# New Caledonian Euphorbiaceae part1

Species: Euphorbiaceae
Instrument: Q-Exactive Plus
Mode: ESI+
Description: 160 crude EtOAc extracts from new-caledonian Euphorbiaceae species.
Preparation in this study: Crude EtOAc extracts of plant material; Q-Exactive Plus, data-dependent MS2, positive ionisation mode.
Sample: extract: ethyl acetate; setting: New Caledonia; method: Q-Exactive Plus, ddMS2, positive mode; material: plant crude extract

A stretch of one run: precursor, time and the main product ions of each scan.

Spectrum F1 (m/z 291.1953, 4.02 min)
{"msms": {"55.0549": 3379, "57.0341": 3003, "67.0548": 3396, "79.0547": 5478, "81.0703": 7260, "93.0701": 3759, "97.1013": 3471, "105.0701": 3828, "107.0856": 4572, "109.0650": 4638, "117.0700": 4067, "119.0856": 9003, "131.0854": 4821, "135.0802": 9999, "145.1010": 5859, "147.0803": 6362, "161.0959": 3230, "273.1841": 3454}}

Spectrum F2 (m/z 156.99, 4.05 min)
{"msms": {"53.9397": 535, "72.9375": 455, "74.9380": 3310, "78.9975": 604, "92.9483": 1079, "97.0078": 1482, "106.9921": 3386, "110.0716": 469, "113.9637": 389, "114.9665": 321, "115.9641": 9999, "116.9726": 206, "125.0025": 4689, "126.9553": 781, "133.9498": 405, "133.9745": 1990, "142.0771": 205, "144.9658": 253}}

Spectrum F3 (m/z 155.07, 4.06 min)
{"msms": {"71.9298": 123, "72.9376": 5141, "81.0703": 250, "90.9480": 1799, "91.0544": 237, "93.0701": 145, "95.0494": 104, "108.9582": 135, "109.0649": 410, "113.9637": 9999, "119.0492": 590, "131.9741": 2910, "137.0595": 854, "148.9768": 127, "155.0700": 737}}

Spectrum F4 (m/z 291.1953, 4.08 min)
{"msms": {"57.0342": 9999, "67.0548": 5063, "79.0547": 2719, "81.0703": 4812, "91.0546": 6015, "93.0701": 4606, "95.0858": 3176, "105.0701": 3955, "107.0857": 3305, "109.0649": 4472, "117.0699": 4655, "119.0856": 3986, "131.0855": 4770, "135.0802": 7587, "143.0848": 2549, "145.1012": 3615, "147.0805": 3706, "217.1581": 3069}}

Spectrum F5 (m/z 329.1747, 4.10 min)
{"msms": {"64.8952": 2060, "191.0699": 1290, "199.1116": 9999, "200.1180": 2544, "211.1118": 1615, "223.1113": 1534, "224.1190": 6884, "227.1062": 1568, "240.1142": 2357, "241.1221": 4387, "241.1576": 2463, "265.1581": 4375, "269.1531": 2683, "283.1691": 6904, "293.1531": 5991, "300.0866": 1426, "311.1632": 3652, "329.1742": 4314}}

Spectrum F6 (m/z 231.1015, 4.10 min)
{"msms": {"129.0698": 264, "142.0773": 360, "143.0852": 359, "145.0643": 265, "151.0748": 262, "157.1010": 942, "159.0804": 385, "161.0958": 280, "167.0856": 380, "170.0723": 1871, "171.0802": 9999, "172.0839": 795, "185.0958": 8500, "186.0998": 553, "189.0907": 2822, "213.0907": 545, "226.9539": 396, "231.1015": 1329}}

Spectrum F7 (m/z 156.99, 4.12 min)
{"msms": {"53.9397": 485, "72.9377": 480, "73.9380": 227, "74.9381": 3029, "78.9975": 614, "92.9484": 1124, "97.0079": 1210, "106.9922": 2922, "110.0716": 368, "113.9639": 432, "114.9658": 328, "115.9642": 9999, "116.9729": 247, "125.0026": 3901, "126.9555": 662, "133.9503": 304, "133.9746": 2081, "144.9658": 231}}

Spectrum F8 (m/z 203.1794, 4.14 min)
{"msms": {"67.0547": 468, "69.0704": 612, "81.0703": 1957, "83.0859": 389, "84.9602": 1066, "93.0701": 1322, "95.0858": 5556, "105.0702": 1744, "107.0857": 3379, "109.1013": 3276, "119.0856": 1582, "121.1012": 1965, "123.1171": 807, "133.1012": 1847, "147.1167": 3918, "161.1320": 1493, "175.1476": 755, "203.1793": 9999}}

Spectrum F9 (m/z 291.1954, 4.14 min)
{"msms": {"55.0549": 5082, "67.0548": 4172, "79.0547": 5390, "81.0704": 9516, "83.0859": 3137, "91.0546": 3896, "93.0701": 3957, "97.1015": 5742, "105.0700": 3213, "107.0857": 5966, "117.0701": 4162, "119.0857": 9628, "121.0647": 3166, "125.0962": 3213, "131.0853": 3747, "135.0805": 4094, "145.1006": 5063, "147.0803": 9999}}

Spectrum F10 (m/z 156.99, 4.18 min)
{"msms": {"53.9398": 519, "72.9377": 366, "74.9380": 2932, "78.9975": 555, "88.9526": 142, "92.9484": 1027, "97.0079": 1340, "106.9921": 3037, "110.0717": 374, "113.9639": 412, "114.9653": 306, "115.9641": 9999, "116.9715": 164, "125.0025": 3972, "126.9553": 710, "133.9503": 388, "133.9745": 1970, "144.9657": 220}}

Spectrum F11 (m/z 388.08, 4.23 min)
{"msms": {"285.0391": 153, "313.0342": 838, "326.0417": 356, "327.0497": 322, "328.0573": 284, "329.0656": 162, "330.0371": 496, "331.0444": 508, "341.0294": 383, "343.0452": 294, "344.0156": 127, "344.0530": 222, "345.0603": 425, "356.0528": 1745, "359.0397": 9999, "359.0742": 354, "373.0555": 679, "374.0633": 8578}}

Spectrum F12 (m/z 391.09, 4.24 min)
{"msms": {"149.0233": 1118, "314.0374": 666, "327.0457": 337, "328.0529": 328, "329.0595": 230, "332.0478": 627, "342.0323": 468, "344.0493": 240, "346.0637": 199, "357.0560": 1654, "358.0585": 581, "359.0380": 948, "360.0431": 9999, "361.0450": 3210, "374.0628": 425, "375.0666": 7944, "376.0687": 2790, "391.0918": 380}}

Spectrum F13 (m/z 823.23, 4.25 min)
{"msms": {"76.9354": 157, "229.9956": 212, "246.8570": 170, "359.0391": 699, "374.0636": 7333, "375.0675": 1726, "389.0869": 9999, "390.0900": 3305}}

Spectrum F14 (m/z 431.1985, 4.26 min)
{"msms": {"77.0388": 120, "119.0605": 188, "195.0918": 902, "220.0872": 9999, "221.0905": 766, "237.1137": 2199, "238.1172": 182, "313.1449": 5053, "314.1479": 533, "431.1985": 8451}}

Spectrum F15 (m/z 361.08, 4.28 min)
{"msms": {"64.0824": 635, "286.0433": 640, "300.0586": 908, "301.0652": 511, "302.0368": 440, "314.0375": 1736, "315.0427": 535, "316.0529": 481, "327.0455": 485, "328.0560": 590, "329.0612": 5541, "330.0322": 1847, "330.0645": 1324, "331.0351": 460, "344.0496": 1391, "345.0560": 9999, "346.0580": 3029, "361.0818": 2353}}

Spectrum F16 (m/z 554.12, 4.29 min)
{"msms": {"121.0286": 400, "167.0340": 675, "270.0522": 211, "325.0706": 294, "349.0705": 917, "350.0735": 276, "387.0869": 634, "388.0895": 310, "391.0813": 2774, "392.0847": 1123, "417.0605": 4801, "418.0639": 1994, "433.0929": 214, "435.0716": 537, "436.0769": 204, "511.1024": 907, "512.1052": 461, "554.1167": 9999}}

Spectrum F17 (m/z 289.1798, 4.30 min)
{"msms": {"55.0550": 593, "57.0342": 2346, "67.0548": 838, "79.0547": 772, "81.0703": 640, "91.0545": 607, "97.1015": 578, "105.0699": 544, "107.0493": 654, "109.0648": 561, "119.0857": 1205, "135.0803": 1110, "147.0808": 590, "159.0803": 3264, "161.0960": 570, "233.1535": 745, "271.1689": 1399, "289.1795": 9999}}

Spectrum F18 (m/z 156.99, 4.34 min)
{"msms": {"53.9398": 409, "72.9377": 443, "74.9381": 3401, "78.9975": 534, "92.9485": 1164, "97.0079": 1238, "106.9922": 2951, "110.0717": 360, "113.9638": 419, "114.9658": 330, "115.9642": 9999, "116.9724": 214, "125.0026": 3825, "126.9555": 556, "131.9743": 216, "133.9506": 249, "133.9746": 2198, "144.9662": 197}}

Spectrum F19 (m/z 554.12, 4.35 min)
{"msms": {"121.0284": 388, "167.0339": 715, "325.0720": 237, "349.0704": 893, "350.0727": 362, "361.0721": 196, "387.0867": 744, "388.0898": 277, "391.0811": 2757, "392.0847": 1173, "417.0601": 4883, "418.0634": 2098, "433.0927": 190, "435.0718": 517, "436.0741": 287, "511.1011": 846, "512.1031": 549, "554.1163": 9999}}

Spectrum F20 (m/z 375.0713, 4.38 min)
{"msms": {"268.0389": 274, "288.0640": 358, "301.0343": 333, "314.0415": 742, "315.0476": 294, "316.0576": 729, "329.0296": 1701, "331.0448": 656, "342.0371": 7118, "343.0415": 741, "344.0533": 2339, "345.0242": 2463, "346.0283": 263, "347.0750": 306, "359.0407": 685, "360.0472": 9999, "361.0503": 690, "375.0710": 8583}}

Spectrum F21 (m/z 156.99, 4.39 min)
{"msms": {"53.9398": 413, "72.9376": 348, "73.9383": 186, "74.9380": 3012, "78.9976": 535, "92.9484": 1073, "97.0079": 1250, "106.9922": 3227, "110.0717": 347, "113.9639": 456, "114.9655": 314, "115.9642": 9999, "125.0026": 4008, "126.9555": 493, "133.9502": 253, "133.9745": 1900, "142.0778": 223, "144.9659": 212}}

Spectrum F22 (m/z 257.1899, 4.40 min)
{"msms": {"95.0856": 2442, "107.0856": 2079, "109.1013": 2175, "119.0855": 2376, "121.1011": 8407, "131.0855": 2275, "145.1012": 3310, "157.1012": 3132, "159.1163": 3801, "171.1165": 3474, "173.1324": 5615, "183.1166": 2235, "199.1479": 7460, "201.1269": 2041, "213.1633": 2766, "215.1790": 2407, "239.1788": 2761, "257.1897": 9999}}

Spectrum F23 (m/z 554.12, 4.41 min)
{"msms": {"80.0241": 154, "119.0993": 184, "121.0285": 225, "167.0339": 364, "349.0707": 1054, "387.0862": 374, "391.0802": 2602, "392.0840": 802, "401.1017": 842, "417.0608": 4516, "418.0634": 1829, "435.0701": 278, "511.1044": 843, "512.1079": 312, "554.1165": 9999}}

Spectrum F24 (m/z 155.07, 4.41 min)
{"msms": {"71.9299": 150, "72.9376": 5454, "81.0704": 207, "90.9481": 1678, "91.0545": 239, "93.0702": 143, "108.9584": 121, "109.0651": 365, "110.0717": 106, "113.9638": 9999, "114.9657": 137, "119.0493": 526, "131.9742": 2644, "137.0596": 803, "148.9772": 137, "155.0702": 670}}

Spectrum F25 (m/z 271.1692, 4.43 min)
{"msms": {"69.0703": 2915, "109.1010": 1368, "111.0804": 2824, "121.0650": 9999, "135.0804": 1365, "147.0799": 4521, "159.0804": 1445, "161.0960": 2489, "163.1120": 3396, "173.0959": 5234, "185.0963": 1213, "187.1116": 9325, "199.1117": 3364, "201.0906": 1240, "213.1275": 2412, "227.1429": 3462, "253.1591": 4138, "271.1666": 4260}}

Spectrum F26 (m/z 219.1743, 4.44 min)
{"msms": {"81.0702": 84, "95.0857": 74, "105.0699": 89, "107.0857": 111, "119.0854": 92, "121.1010": 195, "133.1013": 97, "145.1009": 188, "150.9511": 202, "159.1165": 231, "161.0956": 71, "161.1320": 295, "175.1477": 94, "192.9616": 74, "201.1630": 243, "203.1429": 2759, "204.1465": 356, "219.1740": 9999}}

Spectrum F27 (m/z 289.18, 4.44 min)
{"msms": {"69.0702": 285, "81.0703": 223, "93.0700": 264, "107.0859": 178, "121.0647": 558, "147.0802": 187, "159.0799": 617, "161.0952": 235, "173.0957": 3225, "174.1008": 280, "187.1114": 592, "192.1035": 175, "201.1275": 704, "215.1427": 9999, "216.1462": 3481, "242.2467": 175, "255.1382": 252, "289.1778": 697}}

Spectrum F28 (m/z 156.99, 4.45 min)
{"msms": {"53.9398": 292, "72.9377": 335, "73.9380": 150, "74.9380": 2890, "78.9974": 495, "90.9481": 145, "92.9484": 1101, "97.0078": 1095, "106.9921": 2658, "110.0716": 376, "113.9638": 297, "114.9661": 259, "115.9642": 9999, "125.0025": 3488, "126.9555": 425, "133.9504": 205, "133.9746": 1959, "144.9661": 191}}

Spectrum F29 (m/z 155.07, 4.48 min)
{"msms": {"67.0548": 115, "71.9299": 113, "72.9376": 5214, "81.0703": 261, "90.9480": 1699, "91.0545": 250, "93.0704": 115, "108.9585": 136, "109.0650": 337, "113.9638": 9999, "114.9652": 148, "119.0493": 591, "130.9667": 118, "131.9742": 2754, "137.0595": 769, "148.9766": 112, "155.0701": 608}}

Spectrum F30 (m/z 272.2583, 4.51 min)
{"msms": {"57.0705": 1565, "58.0658": 3100, "71.0861": 1054, "85.1015": 478, "102.0549": 139, "104.0709": 5483, "135.0801": 89, "145.1010": 67, "272.2581": 9999}}

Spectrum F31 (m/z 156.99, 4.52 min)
{"msms": {"53.9397": 294, "72.9377": 410, "73.9381": 157, "74.9380": 3171, "78.9974": 452, "92.9484": 1037, "97.0079": 1031, "106.9921": 2546, "110.0716": 293, "113.9637": 306, "114.9656": 249, "115.9641": 9999, "116.9729": 201, "125.0025": 3069, "126.9554": 375, "133.9503": 231, "133.9745": 2069, "144.9663": 147}}

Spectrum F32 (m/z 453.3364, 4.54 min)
{"msms": {"81.0703": 4719, "95.0859": 8285, "105.0702": 4143, "107.0858": 6542, "109.1014": 5258, "119.0855": 6576, "121.1013": 7465, "133.1009": 6547, "145.1011": 5502, "147.1167": 4091, "159.1163": 4821, "161.1324": 4106, "173.1325": 3745, "175.1481": 3676, "187.1480": 6196, "189.1637": 7187, "201.1635": 9999, "215.1787": 5131}}

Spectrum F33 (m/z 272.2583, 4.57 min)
{"msms": {"55.0546": 200, "57.0705": 1125, "58.0658": 2352, "69.0702": 190, "71.0789": 189, "71.0860": 1099, "85.1016": 220, "100.0759": 6830, "104.0708": 3601, "105.0698": 189, "109.1020": 195, "135.0804": 747, "142.8474": 168, "145.1011": 236, "218.8678": 181, "220.8838": 178, "254.2473": 662, "272.2580": 9999}}

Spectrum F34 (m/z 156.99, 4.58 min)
{"msms": {"53.9397": 283, "64.0708": 226, "72.9377": 338, "73.9379": 172, "74.9380": 3164, "78.9975": 509, "92.9484": 1127, "97.0079": 974, "106.9921": 2502, "110.0716": 269, "113.9637": 326, "114.9661": 284, "115.9641": 9999, "125.0025": 3325, "126.9552": 434, "133.9501": 175, "133.9744": 1996, "142.0777": 162}}

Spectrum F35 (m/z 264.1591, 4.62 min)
{"msms": {"57.0705": 1793, "63.8844": 219, "63.8878": 1328, "81.0703": 117, "93.0337": 517, "93.0704": 152, "95.0495": 2055, "95.0860": 112, "111.0444": 1153, "119.0853": 106, "121.1012": 101, "123.0441": 9999, "124.0474": 453, "148.0389": 109, "149.0232": 2390, "166.0497": 9682, "167.0534": 421, "264.1590": 1407}}

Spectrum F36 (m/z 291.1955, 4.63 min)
{"msms": {"55.0548": 1781, "57.0341": 1764, "67.0548": 1726, "79.0547": 1820, "81.0704": 1765, "91.0546": 1567, "93.0701": 2076, "95.0857": 1783, "105.0701": 1734, "107.0857": 3779, "109.0650": 4870, "109.1014": 929, "117.0697": 1632, "119.0855": 763, "131.0855": 1857, "135.0804": 9999, "143.0854": 792, "149.0957": 1540}}

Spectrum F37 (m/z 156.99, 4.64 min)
{"msms": {"53.9397": 309, "72.9377": 301, "74.9380": 3061, "78.9974": 521, "92.9484": 996, "97.0078": 1056, "106.9921": 2441, "110.0716": 342, "113.9638": 313, "114.9654": 213, "115.9641": 9999, "116.9724": 246, "125.0025": 3127, "126.9554": 446, "133.9503": 208, "133.9745": 2020, "142.0774": 152, "144.9657": 144}}

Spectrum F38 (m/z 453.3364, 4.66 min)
{"msms": {"81.0703": 2820, "95.0859": 4738, "107.0857": 4997, "109.1014": 2605, "119.0857": 8051, "121.1012": 3379, "133.1010": 4179, "135.1169": 3403, "145.1008": 4296, "147.1162": 4882, "159.1161": 3962, "173.1326": 3613, "175.1481": 2517, "177.1638": 2910, "187.1481": 6889, "189.1635": 7011, "201.1634": 9999, "205.1590": 7851}}

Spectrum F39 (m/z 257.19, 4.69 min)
{"msms": {"81.0705": 2208, "95.0858": 1395, "105.0701": 2580, "107.0857": 1379, "109.1016": 1578, "119.0854": 2416, "121.1013": 9999, "143.0853": 1551, "145.1008": 4819, "157.1013": 4658, "159.1166": 2419, "171.1166": 1576, "173.1323": 3806, "187.1112": 1593, "199.1482": 5995, "239.1786": 1445, "240.0966": 2942, "257.1898": 6913}}

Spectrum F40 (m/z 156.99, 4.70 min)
{"msms": {"53.9397": 231, "64.0729": 236, "72.9376": 279, "74.9380": 3149, "78.9974": 358, "92.9484": 1035, "97.0078": 875, "106.9921": 2118, "110.0716": 303, "113.9637": 280, "114.9658": 237, "115.9641": 9999, "116.9731": 159, "125.0025": 2605, "126.9554": 383, "133.9506": 158, "133.9745": 2008, "156.9903": 147}}

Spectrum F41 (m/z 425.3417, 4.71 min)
{"msms": {"95.0858": 6816, "105.0702": 3115, "107.0858": 6049, "109.1014": 4497, "119.0858": 5288, "121.1013": 6684, "131.0855": 3349, "133.1013": 3503, "135.1164": 4536, "145.1017": 3481, "147.1166": 9999, "159.1168": 3820, "163.1476": 3215, "175.1483": 3315, "177.1639": 3269, "187.1478": 8598, "201.1637": 7382, "205.1590": 4804}}

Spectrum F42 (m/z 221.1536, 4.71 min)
{"msms": {"81.0702": 366, "93.0702": 804, "95.0858": 360, "101.9499": 358, "105.0698": 647, "109.1012": 337, "119.0858": 1683, "121.1012": 947, "133.1010": 1909, "135.1166": 818, "151.0755": 1540, "161.1323": 7416, "174.9848": 831, "175.1478": 828, "179.1427": 685, "185.1328": 618, "203.1428": 1062, "221.1534": 9999}}

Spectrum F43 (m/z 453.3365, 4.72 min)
{"msms": {"95.0859": 4497, "107.0857": 3288, "109.1010": 2905, "119.0855": 4292, "121.1013": 4047, "133.1012": 3884, "135.1170": 2418, "145.1010": 3340, "147.1168": 5292, "159.1165": 4687, "173.1319": 2137, "175.1483": 3315, "177.1638": 2827, "187.1479": 4379, "189.1636": 7846, "201.1635": 9999, "203.1799": 2336, "205.1587": 3867}}

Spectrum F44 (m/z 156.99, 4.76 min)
{"msms": {"53.9397": 306, "64.0770": 288, "72.9377": 297, "73.9381": 167, "74.9380": 3130, "78.9974": 452, "92.9484": 1081, "97.0078": 995, "106.9921": 2358, "110.0715": 321, "113.9638": 279, "114.9666": 223, "115.9641": 9999, "116.9727": 197, "125.0025": 3037, "126.9555": 323, "133.9504": 166, "133.9745": 2140}}

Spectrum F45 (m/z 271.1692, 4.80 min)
{"msms": {"71.0496": 2563, "93.0704": 4060, "95.0858": 2856, "107.0858": 3147, "109.0648": 7050, "113.9639": 6279, "135.0800": 5263, "143.0859": 3508, "145.1013": 1708, "149.0961": 3344, "169.1013": 4062, "171.1167": 8300, "180.0934": 2978, "183.1173": 4209, "195.1168": 9999, "211.1473": 6191, "213.1271": 8573, "271.1684": 3532}}

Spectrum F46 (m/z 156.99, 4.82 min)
{"msms": {"53.9397": 206, "64.0744": 246, "72.9377": 267, "74.9380": 3105, "78.9975": 315, "90.9480": 132, "92.9484": 1024, "97.0079": 790, "106.9921": 1976, "110.0716": 225, "113.9638": 305, "114.9657": 207, "115.9642": 9999, "116.9727": 195, "125.0025": 2510, "126.9555": 308, "133.9746": 1982, "142.0776": 147}}

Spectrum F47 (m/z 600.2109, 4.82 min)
{"msms": {"104.8625": 501, "117.0699": 1222, "195.2354": 523, "213.0633": 4336, "238.1217": 4004, "242.0423": 9999, "363.0949": 9701}}

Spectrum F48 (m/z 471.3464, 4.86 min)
{"msms": {"64.0881": 3325, "95.0859": 2175, "107.0857": 1105, "109.1013": 1170, "119.0858": 2046, "121.1014": 1650, "133.1010": 1337, "135.1171": 2008, "147.1168": 1832, "163.1478": 1095, "175.1484": 1334, "189.1637": 6103, "201.1271": 1313, "207.1742": 6904, "219.1380": 1460, "245.1533": 9999, "249.1479": 1379, "453.3362": 1114}}

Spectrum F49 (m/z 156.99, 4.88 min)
{"msms": {"53.9398": 189, "64.0764": 131, "64.0802": 119, "72.9377": 288, "73.9381": 148, "74.9381": 3083, "78.9975": 385, "92.9485": 1112, "97.0079": 909, "106.9922": 2036, "110.0715": 303, "113.9637": 238, "114.9663": 169, "115.9642": 9999, "116.9728": 197, "125.0026": 2632, "126.9554": 268, "133.9746": 1982}}

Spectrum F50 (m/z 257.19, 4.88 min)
{"msms": {"55.0549": 440, "69.0705": 1028, "81.0704": 737, "95.0860": 1011, "97.1017": 1167, "109.1016": 1031, "119.0856": 427, "121.0648": 9999, "123.1167": 2309, "135.0806": 785, "145.1013": 438, "147.0806": 1141, "161.0959": 5869, "173.0956": 2690, "175.1119": 410, "187.1116": 3120, "201.1278": 1074, "257.1898": 378}}

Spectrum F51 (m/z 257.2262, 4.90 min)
{"msms": {"81.0703": 2292, "95.0858": 3454, "105.0701": 1214, "107.0857": 1645, "109.1013": 3193, "119.0856": 1207, "121.1012": 1310, "123.1169": 977, "133.1012": 1137, "135.1167": 2829, "147.1167": 2370, "149.1323": 2318, "161.1322": 3022, "163.1479": 904, "175.1479": 4255, "187.1479": 1328, "201.1635": 3962, "257.2260": 9999}}

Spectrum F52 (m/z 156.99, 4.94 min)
{"msms": {"53.9397": 192, "64.0746": 194, "72.9376": 194, "74.9380": 3117, "78.9974": 316, "92.9484": 997, "97.0079": 759, "106.9921": 1787, "110.0716": 249, "113.9639": 228, "114.9660": 232, "115.9642": 9999, "116.9728": 210, "125.0025": 2353, "126.9553": 271, "133.9504": 120, "133.9745": 2053, "156.9905": 126}}

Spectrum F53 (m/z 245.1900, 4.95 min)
{"msms": {"81.0705": 3178, "95.0858": 4021, "105.0702": 2800, "107.0857": 2973, "109.1012": 3103, "119.0856": 3354, "121.1012": 2798, "131.0854": 2749, "133.1010": 3257, "145.1010": 4685, "147.1166": 2494, "159.1169": 2671, "161.1322": 3737, "171.1166": 3506, "185.1321": 3681, "217.1947": 4711, "227.1792": 9296, "245.1895": 9999}}

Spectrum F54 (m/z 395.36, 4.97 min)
{"msms": {"57.0705": 421, "63.9176": 550, "63.9214": 747, "81.0702": 463, "95.0858": 374, "98.0967": 9999, "107.0854": 341, "121.1011": 373, "180.1743": 665, "182.1539": 1310, "197.2011": 9696, "198.1850": 652, "198.2041": 524, "311.1170": 4997, "312.1185": 425, "377.3526": 4321, "378.3548": 530, "395.3634": 3088}}

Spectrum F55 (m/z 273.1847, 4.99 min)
{"msms": {"55.0549": 1442, "83.0860": 1968, "85.0651": 933, "121.0649": 1286, "147.0802": 4021, "159.0803": 1118, "161.0958": 4394, "171.0802": 1130, "173.0957": 2575, "175.1114": 1272, "185.0957": 4956, "187.1116": 9999, "189.1272": 1611, "199.1119": 2607, "201.1271": 1277, "215.1428": 1554, "255.1743": 2802, "257.1534": 1012}}

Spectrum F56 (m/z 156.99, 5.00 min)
{"msms": {"53.9397": 164, "72.9376": 235, "74.9380": 2981, "78.9975": 353, "92.9484": 1012, "97.0078": 707, "106.9921": 1819, "110.0715": 263, "113.9638": 280, "114.9670": 188, "115.9641": 9999, "116.9728": 233, "125.0025": 2347, "126.9552": 253, "133.9505": 120, "133.9745": 2036, "142.0779": 123, "156.9905": 132}}

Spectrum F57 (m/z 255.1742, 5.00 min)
{"msms": {"64.0796": 1268, "69.0704": 1014, "83.0860": 971, "95.0859": 3325, "109.1014": 2116, "121.0649": 1345, "147.0804": 5058, "159.0804": 1736, "161.0959": 4074, "171.0803": 3051, "173.0962": 2439, "185.0960": 9999, "187.1118": 968, "199.1116": 7509, "213.1274": 4189, "226.1352": 2047, "227.1427": 1251, "255.1742": 8485}}

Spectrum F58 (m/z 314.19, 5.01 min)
{"msms": {"64.0634": 544, "64.0672": 503, "123.1168": 820, "147.0805": 582, "173.0960": 482, "185.0959": 1725, "197.0954": 469, "199.1115": 6391, "200.1151": 674, "213.1273": 1741, "214.1348": 1809, "227.1069": 805, "227.1425": 828, "241.1584": 9999, "242.1627": 1028, "255.2314": 2003, "267.1745": 545, "268.2626": 518}}

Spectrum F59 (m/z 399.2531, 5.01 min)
{"msms": {"67.0548": 3933, "69.0704": 5942, "71.0860": 3200, "81.0703": 9999, "93.0702": 2235, "95.0859": 8578, "105.0701": 2368, "107.0858": 2849, "109.1013": 2333, "119.0854": 2439, "121.1013": 2771, "123.1170": 3047, "133.1014": 2295, "137.0594": 2389, "147.1168": 4055, "149.0596": 2585, "161.0596": 4897, "229.1222": 4238}}

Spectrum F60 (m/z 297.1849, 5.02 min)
{"msms": {"69.0704": 4101, "95.0858": 3071, "111.0804": 3010, "147.0803": 9999, "149.0961": 2401, "161.0959": 3073, "173.0960": 5746, "185.0959": 4084, "187.1115": 2724, "197.0958": 2558, "199.1114": 5200, "211.1122": 4829, "213.1271": 9677, "225.1273": 3386, "237.1271": 2697, "253.1590": 2732, "279.1743": 5048, "297.1848": 4914}}

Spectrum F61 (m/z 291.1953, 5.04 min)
{"msms": {"55.0548": 3037, "67.0548": 4323, "79.0547": 4873, "81.0703": 8691, "83.0858": 3008, "93.0701": 3252, "95.0856": 2859, "97.1017": 3657, "105.0700": 3000, "107.0857": 3828, "119.0853": 9999, "121.0648": 3269, "121.1015": 3586, "131.0854": 4221, "145.1009": 4880, "147.0800": 5546, "273.1840": 3054, "291.1952": 4782}}

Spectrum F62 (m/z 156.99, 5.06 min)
{"msms": {"53.9397": 166, "64.0757": 181, "72.9376": 213, "74.9380": 2939, "78.9975": 324, "90.9480": 106, "92.9484": 1057, "97.0079": 676, "106.9922": 1529, "110.0717": 264, "113.9638": 235, "114.9651": 160, "115.9642": 9999, "116.9730": 226, "125.0026": 2162, "126.9557": 210, "133.9504": 116, "133.9746": 2023}}

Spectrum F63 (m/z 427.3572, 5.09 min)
{"msms": {"81.0703": 4440, "95.0858": 9999, "107.0858": 3952, "109.1014": 4624, "119.0854": 2939, "121.1010": 4428, "123.1168": 3520, "133.1013": 2878, "135.1168": 4731, "137.1325": 5483, "145.1006": 2595, "147.1167": 2927, "149.1319": 2710, "159.1166": 4211, "161.1322": 3115, "163.1478": 2252, "173.1324": 2445, "191.1790": 2157}}

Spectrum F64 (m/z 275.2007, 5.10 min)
{"msms": {"55.0550": 2834, "67.0549": 2766, "69.0704": 3181, "81.0704": 4467, "83.0495": 2302, "91.0547": 3213, "93.0703": 4270, "95.0860": 3235, "105.0701": 7807, "119.0857": 5629, "121.1014": 2734, "131.0857": 3049, "133.1011": 7875, "145.1013": 3767, "147.1167": 7499, "159.1172": 3340, "257.1896": 2297, "275.2002": 9999}}

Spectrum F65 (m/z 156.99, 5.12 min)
{"msms": {"53.9398": 149, "64.0798": 201, "72.9377": 202, "74.9381": 3139, "78.9974": 329, "92.9485": 1064, "97.0079": 691, "106.9922": 1588, "110.0716": 247, "113.9638": 226, "114.9671": 184, "115.9642": 9999, "116.9728": 235, "125.0026": 2232, "126.9555": 151, "133.9746": 2096, "142.0781": 131, "156.9902": 133}}

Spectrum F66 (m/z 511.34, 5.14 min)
{"msms": {"124.0826": 57, "173.0578": 217, "233.1515": 281, "243.1350": 412, "300.1693": 1081, "301.1768": 2129, "301.2100": 86, "302.1801": 128, "316.1655": 116, "356.3183": 59, "483.3444": 507, "484.3478": 81, "511.3398": 9999}}

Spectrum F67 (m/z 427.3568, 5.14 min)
{"msms": {"69.0705": 1839, "81.0703": 5561, "95.0858": 9999, "107.0857": 3774, "109.1015": 7870, "119.0856": 3444, "121.1012": 5610, "123.1167": 1919, "133.1010": 3300, "135.1168": 4284, "137.1323": 4187, "147.1168": 3320, "149.1323": 4560, "161.1327": 4150, "163.1481": 1909, "173.1322": 1838, "175.1480": 1904, "187.1486": 1976}}

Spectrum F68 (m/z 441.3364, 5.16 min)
{"msms": {"63.9154": 1771, "69.0704": 1612, "81.0703": 7260, "83.0858": 1531, "95.0858": 9999, "107.0858": 2468, "109.1013": 5156, "119.0855": 1437, "121.1012": 2820, "123.1169": 4184, "133.1011": 1393, "135.1168": 2575, "137.1323": 8573, "147.1166": 1799, "149.1322": 1970, "161.1320": 1606, "173.1327": 1445, "215.1429": 1614}}

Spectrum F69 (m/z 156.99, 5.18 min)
{"msms": {"53.9398": 106, "64.0802": 124, "72.9376": 212, "74.9380": 3310, "78.9975": 264, "92.9485": 973, "97.0079": 489, "106.9922": 1317, "110.0717": 242, "113.9638": 177, "114.9656": 135, "115.9642": 9999, "116.9728": 205, "125.0026": 1909, "126.9555": 160, "133.9746": 1947, "142.0778": 140, "156.9903": 126}}

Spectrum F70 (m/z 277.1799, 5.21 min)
{"msms": {"55.0550": 472, "63.9142": 1307, "67.0547": 734, "69.0704": 546, "79.0547": 822, "81.0704": 1911, "93.0702": 1986, "95.0859": 1203, "107.0858": 1527, "109.0648": 685, "109.1015": 707, "111.0443": 941, "121.1013": 1190, "133.1008": 535, "135.1169": 1316, "137.0596": 9999, "147.1166": 637, "175.1120": 437}}

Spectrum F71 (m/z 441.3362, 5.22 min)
{"msms": {"81.0704": 5756, "93.0702": 2807, "95.0859": 9999, "107.0857": 5195, "109.1014": 7187, "119.0856": 3501, "121.1013": 5839, "123.1167": 4646, "133.1011": 3576, "135.1168": 5898, "137.1326": 4653, "147.1169": 3752, "149.1320": 3203, "159.1163": 2863, "161.1323": 3862, "173.1324": 2868, "177.1636": 2837, "189.1640": 3579}}

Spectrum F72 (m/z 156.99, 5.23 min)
{"msms": {"53.9398": 142, "72.9378": 188, "74.9381": 3122, "78.9975": 271, "92.9485": 1019, "97.0079": 594, "106.9922": 1501, "110.0716": 221, "113.9640": 210, "114.9655": 155, "115.9642": 9999, "116.9730": 230, "125.0026": 1971, "126.9554": 140, "133.9746": 2097, "142.0775": 127, "156.9908": 196}}

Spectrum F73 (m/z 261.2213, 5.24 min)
{"msms": {"79.0546": 4336, "81.0704": 6010, "93.0702": 9032, "95.0858": 7934, "107.0858": 8857, "109.1013": 5551, "121.1013": 9999, "133.1012": 5292, "135.1167": 8031, "145.1011": 3969, "147.1168": 4265, "149.1324": 6249, "159.1168": 3630, "161.1330": 4008, "173.1323": 4978, "187.1481": 3701, "243.2106": 8476, "261.2210": 5805}}

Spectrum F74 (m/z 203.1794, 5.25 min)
{"msms": {"57.0704": 745, "64.0829": 2002, "69.0704": 1056, "81.0703": 1612, "84.9600": 1568, "93.0701": 887, "95.0858": 4836, "105.0702": 2418, "107.0858": 1813, "109.1013": 2876, "119.0857": 4829, "121.1011": 2009, "133.1011": 5087, "147.1167": 7045, "160.1235": 746, "161.1322": 3466, "175.1481": 965, "203.1793": 9999}}
